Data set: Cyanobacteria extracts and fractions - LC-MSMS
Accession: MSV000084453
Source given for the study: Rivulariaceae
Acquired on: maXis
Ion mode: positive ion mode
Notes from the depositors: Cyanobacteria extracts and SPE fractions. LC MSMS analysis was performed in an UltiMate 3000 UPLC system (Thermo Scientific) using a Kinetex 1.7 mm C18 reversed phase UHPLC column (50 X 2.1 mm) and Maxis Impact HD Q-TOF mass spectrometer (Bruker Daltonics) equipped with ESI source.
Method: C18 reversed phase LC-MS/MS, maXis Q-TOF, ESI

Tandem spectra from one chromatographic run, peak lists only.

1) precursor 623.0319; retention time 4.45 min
strong (>30%): 477.985 540.004 623.032
medium (5-30%): 331.944 393.963 413.970 415.966 455.983 475.989 558.016

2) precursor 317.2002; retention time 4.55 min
strong (>30%): 119.058 225.026
medium (5-30%): 91.025 105.042 131.061 135.057 145.077 161.075 207.015 227.023

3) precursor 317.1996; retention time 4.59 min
strong (>30%): 207.015 225.026
medium (5-30%): 105.044 119.059 187.092 209.015 223.046 226.028 227.025 299.052

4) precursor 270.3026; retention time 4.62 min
strong (>30%): 270.301
medium (5-30%): 186.202
weak (<5%): 102.099 129.045 132.905 158.905 184.185 188.903 226.241

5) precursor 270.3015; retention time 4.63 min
strong (>30%): 270.302
medium (5-30%): 186.202
weak (<5%): 97.962 100.083 102.099 130.975 148.986 184.187 185.195 187.205

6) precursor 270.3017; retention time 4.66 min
strong (>30%): 186.203 270.302
weak (<5%): 85.072 95.062 102.100 114.101 131.948 174.880 184.186 187.206

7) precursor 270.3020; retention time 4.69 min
strong (>30%): 186.203 270.301
weak (<5%): 84.930 85.071 97.964 102.100 184.186 187.202 188.902 206.910

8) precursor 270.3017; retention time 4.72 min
strong (>30%): 186.202 270.302
weak (<5%): 102.099 130.973 132.905 154.986 178.886 184.188 187.205 196.926

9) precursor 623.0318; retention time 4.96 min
strong (>30%): 477.985 540.004 623.031
medium (5-30%): 331.944 393.963 413.971 415.965 455.983 475.990 558.016

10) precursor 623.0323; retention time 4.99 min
strong (>30%): 477.985 540.004 558.015 623.032
medium (5-30%): 393.963 413.972 415.966 455.983 475.989 541.008

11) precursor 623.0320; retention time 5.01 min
strong (>30%): 477.985 540.004 623.032
medium (5-30%): 331.944 393.964 413.969 415.967 455.983 475.989 558.015

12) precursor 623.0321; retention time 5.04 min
strong (>30%): 477.986 540.004 623.032
medium (5-30%): 331.943 393.963 413.971 415.967 455.982 475.989 558.016

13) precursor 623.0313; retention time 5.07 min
strong (>30%): 477.984 540.004 623.032
medium (5-30%): 331.943 393.963 413.970 415.965 455.983 475.990 558.015

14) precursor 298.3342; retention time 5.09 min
strong (>30%): 186.202 298.335
medium (5-30%): 84.930 102.943 105.044 135.056 145.078 150.915 158.904 187.205

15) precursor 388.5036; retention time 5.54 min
strong (>30%): 223.047 225.026 299.050
medium (5-30%): 149.021 167.035 207.014 226.027 227.026 281.039 300.052

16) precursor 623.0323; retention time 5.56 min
strong (>30%): 477.985 540.004 623.032
medium (5-30%): 331.944 393.963 413.971 455.983 475.990 541.007 558.015

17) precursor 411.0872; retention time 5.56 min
strong (>30%): 411.084
weak (<5%): 225.019 262.865 302.036

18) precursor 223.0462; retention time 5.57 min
strong (>30%): 190.983 207.014 208.994
medium (5-30%): 73.016 148.999 191.985 192.985 208.016 209.994 210.991

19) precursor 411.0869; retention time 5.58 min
strong (>30%): 411.087
medium (5-30%): 219.205
weak (<5%): 266.435

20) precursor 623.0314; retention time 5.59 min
strong (>30%): 477.985 540.004 623.032
medium (5-30%): 393.963 413.970 415.967 455.982 475.989 541.007 558.016

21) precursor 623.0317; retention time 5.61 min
strong (>30%): 477.986 540.003 623.031
medium (5-30%): 393.963 413.970 415.966 455.983 475.988 541.006 558.014

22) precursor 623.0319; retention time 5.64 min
strong (>30%): 477.985 540.003 623.032
medium (5-30%): 393.963 413.971 415.965 455.982 475.990 541.005 558.016

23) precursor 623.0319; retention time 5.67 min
strong (>30%): 477.986 540.004 623.032
medium (5-30%): 331.944 393.963 413.972 415.966 455.983 475.989 558.015

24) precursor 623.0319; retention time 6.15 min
strong (>30%): 477.985 540.004 623.032
medium (5-30%): 331.944 393.963 413.970 415.965 455.983 475.989 558.016

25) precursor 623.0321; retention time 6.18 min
strong (>30%): 477.986 540.004 558.015 623.031
medium (5-30%): 393.963 413.971 415.966 455.982 475.988 541.006

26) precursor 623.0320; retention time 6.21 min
strong (>30%): 540.004 623.032
medium (5-30%): 393.963 413.971 415.967 455.984 475.990 477.985 541.007 558.015

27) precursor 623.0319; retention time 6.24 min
strong (>30%): 477.984 540.004 623.032
medium (5-30%): 331.943 393.963 413.970 415.966 455.982 475.990 558.015

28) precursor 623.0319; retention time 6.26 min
strong (>30%): 477.985 540.004 558.015 623.032
medium (5-30%): 331.943 393.963 413.971 415.966 455.982 475.989

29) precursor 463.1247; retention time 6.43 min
strong (>30%): 223.047 225.027 281.039 299.050 300.051
medium (5-30%): 207.014 224.047 226.027 284.998 301.047

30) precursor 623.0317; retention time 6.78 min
strong (>30%): 477.985 540.004 623.031
medium (5-30%): 393.963 413.970 415.966 455.982 475.989 541.007 558.015
